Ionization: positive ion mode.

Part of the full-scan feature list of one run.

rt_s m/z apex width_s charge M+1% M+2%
1015 546.465 3.2e1 3 - - -
1015 699.593 3.0e1 6 - - -
1015 102.096 1.9e1 8 - - -
1016 638.593 5.9e1 8 - - -
1016 158.964 4.8e1 25 - - -
1016 393.282 4.3e1 3 - - -
1016 704.624 4.1e1 3 - - -
1016 691.630 3.3e1 7 - - -
1016 730.666 2.4e1 4 - - -
1016 579.515 4.7e1 3 - - -
1016 617.533 4.1e1 6 - - -
1016 656.572 3.4e1 8 - - -
1016 545.441 2.6e1 4 - - -
1017 631.553 4.9e1 3 - - -
1017 659.567 4.7e1 5 - - -
1017 560.478 4.6e1 12 - - -
1017 654.560 4.5e1 3 - - -
1017 586.476 3.6e1 4 - - -
1017 671.553 3.1e1 5 - - -
1017 304.961 3.0e1 6 - - -
1017 215.124 2.7e1 10 - - -
1017 507.433 1.6e1 5 - - -
1017 538.498 5.3e1 5 - - -
1017 643.531 3.7e1 4 - - -
1017 625.585 3.3e1 3 - - -
1017 687.609 3.0e1 5 - - -
1017 685.592 2.9e1 7 - - -
1017 102.133 2.8e1 26 - - -
1017 531.405 2.2e1 5 - - -
1017 511.474 1.8e1 4 - - -
1017 362.907 1.8e1 5 - - -
1017 236.975 1.4e1 5 - - -
1018 623.585 4.7e1 6 - - -
1018 628.519 4.6e1 5 - - -
1018 651.611 3.9e1 5 - - -
1018 726.650 2.3e1 4 - - -
1018 523.455 2.1e1 4 - - -
1018 593.542 5.1e1 4 - - -
1018 655.546 3.0e1 4 - - -
1018 575.490 2.9e1 6 - - -
1018 730.549 1.3e1 4 - - -
1019 680.624 4.7e1 7 - - -
1019 495.444 1.4e1 6 - - -
1019 374.285 2.1e1 5 - - -
1020 469.908 2.5e1 6 - - -
1020 414.260 2.3e1 5 - - -
1020 669.571 3.3e1 7 - - -
1021 686.600 5.4e1 8 - - -
1021 304.292 1.3e1 6 - - -
1021 171.150 1.3e1 3 - - -
1021 586.492 4.3e1 6 - - -
1021 716.637 3.8e1 4 - - -
1021 584.577 3.6e1 3 - - -
1021 826.643 2.7e1 4 - - -
1021 739.645 2.3e1 3 - - -
1021 559.460 2.1e1 9 - - -
1021 468.413 1.6e1 4 - - -
1022 663.616 5.4e1 8 - - -
1022 565.507 5.3e1 5 - - -
1022 186.146 1.8e1 4 - - -
1022 702.614 5.4e1 5 - - -
1022 526.487 5.2e1 4 - - -
1022 734.679 4.7e1 3 - - -
1022 673.594 4.4e1 9 - - -
1022 561.469 4.3e1 4 - - -
1022 512.484 4.3e1 11 - - -
1022 677.599 4.3e1 3 - - -
1022 229.139 3.6e1 15 - - -
1022 498.468 2.7e1 8 - - -
1022 719.682 1.9e1 5 - - -
1023 524.478 5.9e1 4 - - -
1023 589.505 5.0e1 5 - - -
1023 533.442 3.5e1 9 - - -
1023 519.427 3.1e1 8 - - -
1023 577.506 5.7e1 6 - - -
1023 617.528 5.6e1 6 - - -
1023 614.514 5.1e1 5 - - -
1023 627.510 4.3e1 6 - - -
1023 182.188 3.4e1 7 - - -
1023 496.455 2.9e1 3 - - -
1023 542.530 2.9e1 3 - - -
1023 506.436 2.7e1 4 - - -
1023 464.386 1.4e1 6 - - -
1024 603.510 5.5e1 6 - - -
1024 700.613 5.0e1 7 - - -
1024 508.448 4.3e1 4 1 54 -
1024 146.982 4.1e1 12 - - -
1024 750.712 2.9e1 4 - - -
1024 391.261 2.7e1 7 - - -
1024 507.438 2.4e1 7 - - -
1024 491.408 1.7e1 3 - - -
1024 643.541 4.7e1 9 - - -
1024 679.637 4.2e1 5 - - -
1024 129.989 4.1e1 11 - - -
1024 443.303 3.9e1 7 - - -
1024 737.643 3.1e1 3 - - -
1024 736.479 2.7e1 5 - - -
1024 740.652 2.6e1 4 - - -
1024 525.479 2.5e1 3 - - -
1024 440.940 1.2e1 4 - - -
